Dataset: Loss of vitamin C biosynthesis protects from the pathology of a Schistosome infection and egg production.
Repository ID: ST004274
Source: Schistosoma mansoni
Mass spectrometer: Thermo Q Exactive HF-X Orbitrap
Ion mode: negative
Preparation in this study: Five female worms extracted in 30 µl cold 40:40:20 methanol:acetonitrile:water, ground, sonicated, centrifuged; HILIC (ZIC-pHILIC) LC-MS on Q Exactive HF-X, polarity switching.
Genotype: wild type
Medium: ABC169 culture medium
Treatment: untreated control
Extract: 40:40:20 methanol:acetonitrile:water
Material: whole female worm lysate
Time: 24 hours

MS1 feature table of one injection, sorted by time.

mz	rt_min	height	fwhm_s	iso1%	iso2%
283.352	6.47	1.2e5	49	-	-
145.087	6.47	1.1e5	55	-	-
500.171	6.47	1.0e5	7	-	-
174.827	6.49	7.6e5	16	-	-
160.842	6.49	3.1e5	10	-	-
162.839	6.49	3.0e5	19	-	-
213.150	6.49	1.8e5	15	-	-
329.147	6.49	1.6e5	8	-	-
141.049	6.49	1.2e5	7	-	-
283.354	6.49	1.0e5	52	-	-
277.074	6.49	9.8e4	8	-	-
123.056	6.49	9.7e4	11	-	-
237.025	6.51	9.0e5	11	-	-
319.095	6.51	6.5e5	12	13	-
275.048	6.51	2.1e5	16	-	-
214.973	6.51	1.4e5	22	-	-
170.791	6.53	1.9e5	8	-	-
214.975	6.53	1.9e5	22	-	-
140.985	6.53	1.6e5	23	-	-
255.159	6.53	1.5e5	32	-	-
256.059	6.55	2.9e6	20	-	-
258.056	6.55	8.0e5	20	-	-
176.826	6.57	1.7e6	14	-	-
175.828	6.57	3.7e5	26	-	-
158.989	6.57	2.8e5	36	-	-
122.025	6.57	2.5e5	25	-	-
141.048	6.57	2.2e5	31	-	-
119.059	6.57	2.0e5	59	-	-
172.872	6.57	1.6e5	13	-	-
144.992	6.57	1.3e5	19	-	-
158.046	6.57	1.1e5	5	-	-
141.924	6.57	9.5e4	10	-	-
174.992	6.58	3.8e5	21	-	-
71.014	6.58	3.2e5	15	-	-
137.967	6.58	1.5e5	76	-	-
118.992	6.58	1.0e5	41	-	-
160.061	6.58	1.0e5	7	-	-
101.025	6.60	1.2e6	7	-	-
162.982	6.60	2.6e5	84	-	-
178.823	6.60	2.3e5	7	-	-
285.271	6.60	2.2e5	58	-	-
170.838	6.60	1.7e5	19	-	-
170.837	6.60	1.4e5	9	-	-
168.796	6.60	1.3e5	14	-	-
141.020	6.60	1.1e5	8	-	-
171.834	6.62	1.0e6	15	-	-
240.970	6.62	6.4e5	15	-	-
142.020	6.62	6.2e5	39	-	-
128.037	6.62	4.8e5	7	-	-
170.792	6.62	2.5e5	15	-	-
299.006	6.62	1.9e5	11	-	-
215.027	6.62	1.8e5	15	-	-
168.795	6.62	1.6e5	15	-	-
242.966	6.64	3.7e5	19	19	85
141.019	6.64	2.5e5	5	-	-
163.040	6.64	2.1e5	6	-	-
176.981	6.64	2.1e5	23	-	-
236.992	6.64	2.0e5	19	-	-
118.969	6.64	1.8e5	13	-	-
168.839	6.64	1.5e5	14	-	-
141.013	6.64	1.3e5	8	-	-
143.021	6.64	1.3e5	46	-	-
234.976	6.64	9.7e4	21	-	-
144.030	6.64	9.6e4	27	-	-
185.118	6.66	2.7e5	86	-	-
278.044	6.66	1.8e5	11	-	-
180.021	6.66	1.4e5	14	-	-
299.259	6.66	1.1e5	33	-	-
178.978	6.66	9.9e4	18	-	-
315.930	6.68	7.3e5	9	-	-
238.025	6.68	5.5e5	10	-	-
262.070	6.68	5.3e5	11	13	-
202.049	6.68	2.3e5	11	-	-
253.999	6.68	1.8e5	13	-	-
223.020	6.68	1.6e5	18	-	-
202.029	6.68	1.6e5	26	-	-
218.022	6.68	1.5e5	10	-	-
104.035	6.68	1.1e5	33	-	-
203.030	6.68	9.7e4	9	-	-
146.046	6.70	5.1e5	6	-	-
313.934	6.70	4.9e5	9	-	-
203.023	6.70	4.3e5	18	-	-
317.928	6.70	2.9e5	9	-	-
163.040	6.70	2.5e5	8	-	-
192.959	6.70	2.1e5	25	-	-
256.094	6.70	1.9e5	6	-	-
319.926	6.70	1.8e5	8	-	-
119.011	6.70	1.7e5	64	-	-
193.013	6.70	1.3e5	8	-	-
138.988	6.70	1.2e5	33	-	-
383.123	6.70	1.1e5	6	-	-
157.037	6.72	1.7e6	9	5	-
240.022	6.72	2.0e5	11	-	-
338.056	6.72	1.1e5	14	-	-
89.027	6.72	9.5e4	11	-	-
241.181	6.72	9.4e4	33	-	-
137.036	6.74	1.4e5	7	-	-
218.986	6.74	9.5e4	8	-	-
276.055	6.74	9.4e4	11	-	-
189.036	6.76	6.8e5	8	-	-
